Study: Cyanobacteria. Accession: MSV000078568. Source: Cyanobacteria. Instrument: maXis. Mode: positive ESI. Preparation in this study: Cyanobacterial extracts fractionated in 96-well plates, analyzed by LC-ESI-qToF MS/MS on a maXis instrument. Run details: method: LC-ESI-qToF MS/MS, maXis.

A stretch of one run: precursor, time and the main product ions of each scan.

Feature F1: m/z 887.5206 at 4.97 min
221.278 8
242.972 8
249.005 7
264.970 9
320.936 7
329.213 8
335.212 8
347.147 9
353.269 32
388.256 8
435.207 8
437.210 8
467.188 8
479.240 9
537.178 8
576.343 8
579.280 62
580.281 16
595.244 24
597.250 8
598.241 11
599.260 8
601.265 100
602.266 27
603.281 12
739.453 9
805.432 9
884.469 7

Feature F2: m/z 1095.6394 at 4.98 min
137.091 4
139.039 4
151.004 4
209.010 6
221.219 4
239.235 22
257.243 5
313.270 10
314.273 7
335.220 5
397.220 4
539.287 100
540.293 30
540.380 4
541.287 11
550.273 5
601.265 5
635.204 4
677.194 4
939.982 4
1051.443 4

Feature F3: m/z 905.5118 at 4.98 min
99.082 7
249.006 7
264.974 14
282.115 8
282.989 7
299.189 8
339.001 7
351.242 8
353.267 28
372.995 8
408.209 8
478.237 10
479.249 11
480.238 9
493.225 8
496.949 7
550.250 7
579.276 29
588.774 7
594.927 8
595.249 100
596.242 24
601.264 28
602.261 13
613.260 21
619.200 8
636.276 12
762.307 8

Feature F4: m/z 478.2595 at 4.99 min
99.042 48
165.995 57
175.035 46
185.031 55
193.075 51
227.995 67
240.034 48
247.068 54
275.201 57
277.140 52
293.339 60
329.802 53
341.774 64
351.141 51
358.164 56
369.136 100
370.155 75
383.059 55
396.380 47
406.175 62
413.826 55
415.151 51
422.490 47
428.171 72
430.223 47
434.108 52
459.909 47
476.357 74

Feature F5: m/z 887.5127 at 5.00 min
205.253 8
249.011 9
288.931 7
333.199 8
353.267 26
354.272 19
357.193 9
358.168 8
429.221 8
478.237 10
479.232 8
487.101 10
521.002 9
579.285 38
580.286 29
595.243 42
596.251 12
601.263 100
602.267 15
603.286 13
613.261 13
630.813 9
676.252 8
710.202 7
765.073 9
767.276 7
845.840 10
871.321 8

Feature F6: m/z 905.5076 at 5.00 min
167.086 10
264.966 9
282.976 10
283.002 11
347.233 11
353.225 9
353.260 17
354.288 8
381.203 9
391.274 8
455.503 9
467.204 10
481.223 9
535.220 11
547.569 10
565.162 9
577.231 8
579.281 28
579.342 8
595.245 100
596.249 33
598.263 12
601.258 42
602.269 8
613.252 12
646.292 8
761.313 8
901.965 9

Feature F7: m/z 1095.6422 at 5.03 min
123.118 6
132.998 6
137.133 6
177.113 6
183.062 6
185.009 6
191.006 7
209.005 6
239.153 6
239.237 18
241.244 6
295.233 7
333.201 6
379.216 7
480.971 6
522.279 6
536.293 7
537.312 6
538.988 6
539.290 100
540.289 39
540.361 7
541.286 13
542.272 10
602.269 6
607.339 6
618.231 7
692.227 7

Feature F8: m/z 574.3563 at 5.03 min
104.079 11
137.135 11
171.133 12
230.991 14
239.230 11
258.259 12
263.152 12
264.102 12
266.140 16
291.202 12
313.275 37
314.274 18
331.284 69
332.286 18
353.265 100
354.273 13
416.084 11
464.658 12
465.298 11
466.242 16
490.206 12
501.711 12
507.245 11
549.452 12
549.732 12
554.253 16
559.301 12
572.324 14

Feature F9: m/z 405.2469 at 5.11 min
132.019 16
143.020 23
148.051 17
171.081 20
179.064 20
205.090 21
208.141 16
235.144 16
249.111 31
275.163 68
276.163 28
293.179 17
303.160 16
306.144 17
317.176 21
318.167 22
330.179 25
331.181 21
337.204 17
347.206 23
359.179 100
361.192 22
363.173 21
363.205 17
374.109 16
391.214 21
403.209 28
403.265 20

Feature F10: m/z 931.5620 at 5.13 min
154.088 9
173.130 10
184.069 9
270.924 9
279.188 10
311.161 8
338.265 8
345.957 10
353.194 10
357.203 10
382.991 8
389.279 8
394.238 10
579.300 10
595.244 13
596.238 12
598.255 8
600.974 12
601.261 100
601.414 8
602.274 33
604.276 12
615.275 8
617.228 8
678.991 8
720.627 8
899.438 8
929.539 8

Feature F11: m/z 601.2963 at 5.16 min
198.965 24
216.151 21
228.972 18
233.149 19
257.210 21
268.049 32
270.986 100
329.140 19
341.085 28
352.282 18
375.743 20
431.234 18
444.169 21
502.040 20
509.675 21
529.287 18
547.330 19
560.265 20
577.967 19
585.320 21
585.402 18
598.240 35
598.416 19
598.703 18
599.226 24
599.268 23
599.352 18
599.555 19

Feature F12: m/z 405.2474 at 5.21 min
108.082 16
132.979 18
148.055 16
173.118 15
199.074 17
205.082 15
209.150 15
275.162 100
276.163 24
279.121 21
289.180 19
293.130 18
301.130 16
311.143 16
317.136 14
318.176 28
327.194 25
330.180 16
335.074 16
345.133 16
359.184 31
361.652 16
366.204 15
371.214 17
387.209 19
388.223 15
396.154 17
403.221 21

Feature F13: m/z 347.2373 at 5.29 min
147.083 44
154.960 39
163.070 36
165.050 50
171.118 56
185.134 48
203.104 39
225.131 39
229.063 39
230.889 44
244.127 42
245.117 60
263.172 39
266.930 36
267.168 40
287.161 51
305.209 41
309.668 52
310.674 41
312.089 41
316.163 40
328.277 39
329.261 36
329.297 54
337.220 46
338.218 52
345.202 81
345.240 100

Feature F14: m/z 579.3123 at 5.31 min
150.025 11
164.073 11
169.063 12
197.130 14
212.983 16
230.990 34
241.259 15
245.079 11
339.288 11
340.293 11
341.052 21
353.266 100
354.269 40
355.270 11
359.188 11
363.293 13
392.199 14
393.142 13
429.147 11
464.697 14
482.264 12
503.179 12
532.273 11
532.691 11
537.230 13
561.256 17
570.891 11
571.243 11

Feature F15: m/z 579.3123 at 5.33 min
149.018 8
152.079 8
223.099 8
248.057 7
249.004 10
301.164 7
339.288 12
352.436 8
353.267 100
354.269 25
356.689 8
357.299 9
406.154 8
411.723 7
413.870 7
416.120 8
441.473 9
467.330 9
487.179 7
487.241 9
492.721 8
513.967 9
520.139 9
560.388 8
561.260 9
563.213 7
567.752 8
573.006 8

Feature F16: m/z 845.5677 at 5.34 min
121.106 93
158.965 67
159.084 59
176.078 82
209.086 84
217.121 69
230.109 67
257.255 72
286.730 72
295.219 74
313.271 62
314.289 100
478.216 67
518.026 77
562.246 69
568.321 64
606.231 72
685.213 59
708.706 67
724.185 59
737.381 72
788.075 66
796.353 62
802.244 70
802.492 62
802.734 61
843.184 92
843.496 64

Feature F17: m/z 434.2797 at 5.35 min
106.052 39
133.083 25
169.060 26
221.139 26
226.920 25
227.952 25
238.086 27
280.256 24
299.271 25
314.776 30
325.210 31
326.269 100
327.272 68
337.106 27
341.199 28
358.239 26
362.731 24
391.182 24
407.711 25
413.302 53
414.306 32
415.321 28
417.270 25
428.182 25
429.480 29
431.238 35
431.319 26
432.368 27

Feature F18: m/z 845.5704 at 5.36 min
184.073 63
239.119 100
241.058 56
270.908 81
273.195 61
285.225 63
340.905 66
359.213 56
407.229 61
410.186 77
413.077 81
419.733 56
479.292 69
511.254 68
517.161 58
519.123 84
595.238 66
606.721 74
619.369 74
668.140 63
670.808 77
674.219 69
718.141 58
751.296 61
765.380 71
777.113 81
782.203 76
815.453 74

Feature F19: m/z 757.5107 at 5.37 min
187.121 84
333.080 76
359.275 61
372.219 64
376.199 66
377.281 85
406.190 100
407.189 63
408.194 61
421.243 67
430.231 63
436.166 87
437.185 88
449.272 72
456.275 67
470.812 61
475.049 75
501.149 64
594.432 72
595.232 75
628.875 58
646.893 73
677.955 88
713.227 73
735.497 58
753.518 93
754.353 63
754.445 81

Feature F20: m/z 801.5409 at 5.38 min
183.106 51
278.079 54
282.085 47
289.219 49
291.192 53
299.010 51
299.937 51
304.163 49
375.228 64
423.710 61
431.219 48
444.254 50
448.079 49
461.216 49
479.036 51
508.133 48
524.775 62
547.281 50
591.012 57
592.388 61
601.261 48
644.396 81
645.395 56
669.284 100
686.840 51
711.656 51
797.457 55
798.469 88

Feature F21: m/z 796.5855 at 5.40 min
176.108 82
191.097 69
228.067 71
234.193 78
275.212 71
287.118 100
313.271 75
314.170 73
330.178 85
331.119 93
363.972 87
367.348 89
373.118 73
379.096 78
385.012 76
407.170 78
419.281 73
437.203 78
463.343 82
496.146 73
561.284 75
603.550 91
606.212 75
614.265 73
668.347 71
705.178 73
780.527 75
793.426 78

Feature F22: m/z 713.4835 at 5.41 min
95.057 66
116.068 76
135.057 67
214.128 75
226.959 76
289.182 67
292.157 67
293.225 67
326.212 69
347.158 67
347.217 87
359.174 82
383.269 78
392.254 81
405.220 100
407.177 78
409.192 67
425.703 72
549.298 81
573.952 73
577.323 69
601.267 76
634.868 75
652.148 78
666.311 73
710.427 94
710.486 93
711.247 67

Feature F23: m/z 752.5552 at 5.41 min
118.079 30
133.087 32
165.096 42
173.139 31
226.953 49
234.193 30
246.958 29
265.958 30
277.214 52
278.221 33
387.212 32
389.221 38
406.187 100
407.188 55
413.251 31
423.153 36
438.155 35
441.335 37
462.161 31
473.832 32
485.714 35
499.245 30
586.251 33
595.257 52
673.255 31
686.302 31
708.304 32
732.543 31

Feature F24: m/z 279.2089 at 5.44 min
95.087 68
105.074 38
109.115 45
110.065 41
118.843 52
123.113 79
127.075 66
135.117 56
137.095 39
137.132 73
148.120 54
151.109 60
159.122 100
163.149 89
204.146 40
208.094 46
209.148 89
210.195 39
220.970 40
224.132 62
230.042 53
233.122 57
239.098 41
261.222 54
262.226 45
277.130 40
277.172 60
277.214 46

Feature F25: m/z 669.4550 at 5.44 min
137.130 29
138.102 34
177.083 32
184.073 27
186.088 26
199.091 26
246.958 27
263.129 26
270.217 26
279.195 31
301.994 32
320.173 36
329.206 26
331.191 35
336.102 27
353.153 30
375.212 31
384.208 28
413.279 29
426.322 26
456.144 28
515.208 45
566.647 31
575.159 36
582.191 26
595.241 53
595.713 28
601.256 100

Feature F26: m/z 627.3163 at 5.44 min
167.089 8
169.021 7
171.021 7
179.072 8
180.957 8
214.114 8
243.130 8
245.120 8
256.885 8
313.161 7
325.192 7
343.062 7
371.164 9
371.229 7
372.168 7
376.203 8
397.212 11
429.125 8
498.244 7
505.234 8
533.255 8
538.269 8
539.311 10
551.372 11
591.268 9
619.825 7
625.217 8
625.391 100

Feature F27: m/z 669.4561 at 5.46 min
199.100 45
221.076 44
257.143 50
272.949 55
287.914 50
306.214 56
315.175 52
347.217 43
354.201 68
357.226 45
415.751 53
467.278 45
484.858 47
491.185 52
511.304 46
513.809 61
579.361 52
581.015 47
581.653 47
589.570 47
595.247 83
601.264 84
612.637 45
654.405 56
666.462 60
667.219 68
667.299 100
667.471 50

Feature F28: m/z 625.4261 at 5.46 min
173.128 46
175.108 45
200.103 47
220.940 43
249.143 42
258.031 42
306.133 49
313.119 47
324.220 44
339.030 45
371.162 59
372.157 100
373.129 43
373.225 46
381.156 62
433.751 48
445.181 49
458.203 49
494.268 51
497.996 51
504.143 50
537.256 52
540.305 44
545.368 48
555.223 43
619.770 54
620.707 54
622.418 57

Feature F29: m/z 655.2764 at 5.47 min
199.951 44
221.088 35
250.971 35
301.168 56
331.300 35
347.288 37
391.273 35
394.231 37
398.105 34
413.109 43
453.135 35
523.195 79
524.202 57
524.255 35
534.216 45
537.104 34
540.240 53
553.214 43
564.203 38
565.232 34
567.230 35
567.311 35
568.227 100
569.229 47
583.219 34
613.260 44
637.215 38
653.215 36

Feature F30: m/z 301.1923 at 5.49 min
93.074 56
105.074 48
116.965 45
121.104 58
135.080 44
135.115 60
142.892 47
162.016 56
164.971 59
169.104 45
173.094 48
175.111 67
179.088 47
179.947 47
183.087 48
189.042 64
189.097 70
196.092 53
212.994 47
221.121 100
239.100 53
240.268 50
262.049 62
262.220 45
275.866 47
277.144 49
283.199 48
289.699 49

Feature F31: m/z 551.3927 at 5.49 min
131.084 9
133.998 9
140.068 9
201.007 12
202.965 11
207.172 18
251.131 9
252.733 9
259.155 9
263.132 77
264.137 16
270.152 9
281.144 42
283.146 20
288.154 12
295.157 100
296.162 28
297.164 12
301.171 11
313.169 89
314.177 19
315.168 16
319.198 10
331.182 31
420.190 9
467.167 11
537.374 19
548.594 11

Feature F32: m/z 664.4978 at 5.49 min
111.078 66
121.071 78
153.053 55
153.073 57
156.041 65
165.129 100
169.099 61
233.193 55
244.945 60
263.130 66
277.224 66
280.193 55
281.141 66
301.174 73
308.880 59
342.216 61
359.174 55
361.232 59
372.242 60
407.065 63
408.162 60
447.712 59
454.327 59
528.281 64
531.203 64
533.173 57
617.232 81
639.097 71

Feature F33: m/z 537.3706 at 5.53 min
132.099 27
155.071 25
156.080 33
167.884 36
193.124 29
199.097 28
225.176 33
226.947 28
243.114 32
265.164 30
271.134 29
275.202 32
279.190 100
280.193 25
287.143 27
292.259 26
298.122 40
303.137 27
331.180 25
364.701 28
374.214 32
381.202 25
397.172 29
407.209 35
459.286 28
478.343 27
513.719 38
535.287 28

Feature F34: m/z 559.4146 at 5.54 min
95.086 8
131.070 10
141.168 9
167.102 8
177.116 16
191.102 10
223.112 8
233.192 8
234.857 9
239.237 28
240.245 8
257.253 12
265.037 8
265.118 8
265.159 10
301.171 12
303.247 8
313.274 100
314.284 17
331.281 49
332.285 16
361.206 8
365.262 9
370.730 9
447.254 12
449.301 18
450.707 8
466.268 10

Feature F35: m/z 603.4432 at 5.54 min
109.030 9
120.087 8
122.069 10
133.087 17
133.103 9
134.101 11
175.084 10
179.142 12
185.084 11
259.203 8
263.129 10
265.160 10
270.987 8
277.218 9
285.262 8
293.130 9
321.235 14
321.271 10
379.281 31
380.280 10
380.313 9
419.227 9
430.379 8
464.316 8
522.220 8
537.342 11
553.325 9
601.262 100

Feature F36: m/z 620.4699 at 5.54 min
102.951 61
118.066 38
119.088 45
121.064 40
145.099 42
147.081 44
176.959 48
183.000 47
186.126 52
189.108 43
201.083 42
207.173 39
216.101 41
217.038 41
238.956 38
264.969 100
277.217 38
279.195 50
293.250 45
296.992 50
300.992 58
321.214 65
365.233 45
376.848 40
383.264 41
432.756 48
552.221 39
561.269 47

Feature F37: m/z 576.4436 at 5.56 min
122.071 28
123.091 36
137.098 42
142.987 32
149.095 35
150.066 30
165.086 36
177.117 27
180.979 28
185.079 36
197.152 28
233.190 53
237.080 31
255.150 29
300.015 29
311.252 28
312.180 28
331.285 28
333.280 28
347.095 40
353.261 100
354.267 50
359.087 28
381.288 29
460.234 29
466.203 33
477.136 33
560.381 29

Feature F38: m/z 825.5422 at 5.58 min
66.986 6
169.047 6
169.093 6
275.073 10
277.090 46
278.088 7
279.185 9
282.098 6
294.216 6
387.213 6
389.264 6
393.181 6
393.271 6
405.240 6
407.185 6
435.231 6
551.284 11
552.287 11
559.239 6
567.235 9
569.292 100
569.373 6
570.292 35
571.301 11
605.330 7
690.871 6
717.784 7
781.541 6

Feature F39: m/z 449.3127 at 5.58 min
109.096 38
111.042 76
127.109 37
137.105 47
159.051 54
194.124 35
199.090 46
202.078 38
203.069 39
231.097 44
277.886 37
286.184 39
287.998 43
289.151 37
304.152 56
312.887 41
337.157 63
339.107 36
376.937 36
383.156 36
391.210 37
401.180 37
409.308 50
412.192 39
419.173 100
420.128 37
446.299 37
447.307 38

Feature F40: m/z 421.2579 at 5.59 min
119.088 7
131.002 8
138.052 5
149.016 6
151.117 8
156.034 17
183.116 5
191.024 8
203.026 7
205.034 7
225.083 5
233.107 5
281.347 7
284.124 20
293.050 22
293.133 100
294.135 10
295.124 6
296.130 5
311.064 7
341.212 5
347.180 6
349.169 8
352.115 5
385.309 6
392.368 6
405.719 11
419.238 7

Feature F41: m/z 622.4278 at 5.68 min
152.069 15
190.086 10
195.139 10
208.092 19
220.101 7
227.057 7
250.042 9
254.260 9
274.074 9
275.152 8
278.968 7
342.295 8
363.314 9
371.147 12
401.159 8
437.290 30
438.286 14
460.283 10
461.655 7
462.318 100
462.378 14
463.319 43
464.325 11
575.186 9
578.230 7
616.830 9
619.901 8
620.483 8

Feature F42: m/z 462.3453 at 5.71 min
129.066 28
131.001 29
152.069 100
156.113 30
208.098 50
237.156 34
277.209 29
339.191 40
367.819 33
371.051 32
371.231 27
383.156 48
386.242 32
396.176 27
399.210 31
401.163 50
401.869 28
405.237 30
406.167 30
408.128 32
419.179 38
420.160 35
424.184 35
429.285 32
433.107 27
442.186 45
459.246 32
460.377 32

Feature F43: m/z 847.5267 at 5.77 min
136.116 7
223.132 7
225.979 7
231.133 7
301.123 8
314.268 7
324.059 7
337.181 14
355.183 6
398.219 7
407.251 7
408.137 7
413.271 7
419.255 7
422.207 7
432.259 8
462.318 100
463.325 32
464.332 9
467.381 7
521.978 7
569.301 8
591.277 16
640.062 7
717.389 8
797.740 7
825.500 7
828.495 7

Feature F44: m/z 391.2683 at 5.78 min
169.103 10
189.088 13
203.105 12
210.079 10
228.737 10
229.140 9
237.145 14
248.169 15
249.147 38
264.176 9
304.198 10
305.175 20
306.669 9
309.672 10
313.197 9
315.191 11
318.674 9
335.080 9
343.186 12
345.202 82
346.209 13
349.181 28
357.243 12
367.185 13
371.220 13
373.233 12
374.234 12
389.230 100

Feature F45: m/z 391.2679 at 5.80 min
124.050 10
143.082 9
156.101 9
170.052 9
173.094 14
189.084 12
234.238 9
249.146 100
250.144 21
259.100 9
259.879 10
263.159 14
265.141 13
275.155 11
276.170 9
277.180 19
301.181 15
303.187 13
317.215 16
329.202 13
333.180 15
341.386 10
345.203 88
347.208 10
356.226 11
369.195 10
374.237 21
389.230 82

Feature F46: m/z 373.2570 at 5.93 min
122.914 10
129.065 8
149.131 9
153.050 12
163.087 12
177.048 8
189.082 8
201.136 8
215.145 9
219.030 11
219.121 9
259.125 8
274.225 8
286.129 9
289.181 26
291.248 8
294.210 9
301.177 11
303.235 9
314.186 10
331.192 9
339.271 9
347.146 9
351.192 11
355.230 8
357.154 10
370.308 8
371.163 100

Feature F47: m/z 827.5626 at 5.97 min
107.085 20
121.101 20
173.049 21
195.117 17
263.125 20
277.091 59
279.243 20
280.192 18
288.933 17
355.204 17
373.232 18
427.262 17
435.338 17
447.042 17
469.374 19
473.024 16
513.099 18
555.305 19
555.451 17
564.213 17
571.305 100
571.380 16
572.313 45
573.315 50
587.274 20
762.809 22
825.494 39
825.980 19

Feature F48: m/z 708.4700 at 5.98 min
263.125 14
268.117 12
294.132 16
307.157 12
391.244 22
423.273 16
430.295 26
431.289 17
432.316 12
435.300 14
436.264 14
441.300 12
448.298 24
465.365 12
512.148 14
513.329 12
544.354 15
553.249 13
562.097 13
562.370 100
563.372 35
564.371 16
576.348 25
594.158 13
594.360 13
608.303 13
670.249 16
690.454 16

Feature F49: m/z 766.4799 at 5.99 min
133.100 18
204.082 11
261.137 12
281.222 14
286.122 11
294.132 16
299.222 11
325.295 11
366.150 26
367.155 14
371.160 10
423.267 14
441.304 12
548.358 12
579.302 11
589.404 10
602.369 12
603.370 22
620.379 100
621.382 13
622.378 23
630.625 12
656.987 11
694.418 16
695.446 18
748.422 17
751.557 30
751.597 14

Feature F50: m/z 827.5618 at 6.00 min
127.113 4
141.090 7
207.175 6
235.217 4
277.090 30
279.192 4
290.790 5
294.146 4
312.207 5
317.209 4
361.196 4
385.023 4
400.207 4
462.327 4
493.117 4
523.256 4
553.300 17
554.296 6
571.311 100
572.309 27
573.308 21
667.172 4
749.398 6
825.505 16

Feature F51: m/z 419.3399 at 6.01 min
82.986 7
99.085 6
112.988 6
126.025 6
130.999 10
143.001 6
163.148 10
207.176 16
214.979 6
217.036 6
220.106 7
229.113 6
233.028 8
235.137 7
238.091 6
274.186 6
285.130 10
293.050 9
294.023 6
294.106 6
294.140 100
295.140 9
303.198 6
347.179 6
353.224 6
361.288 6
386.750 6
406.229 9
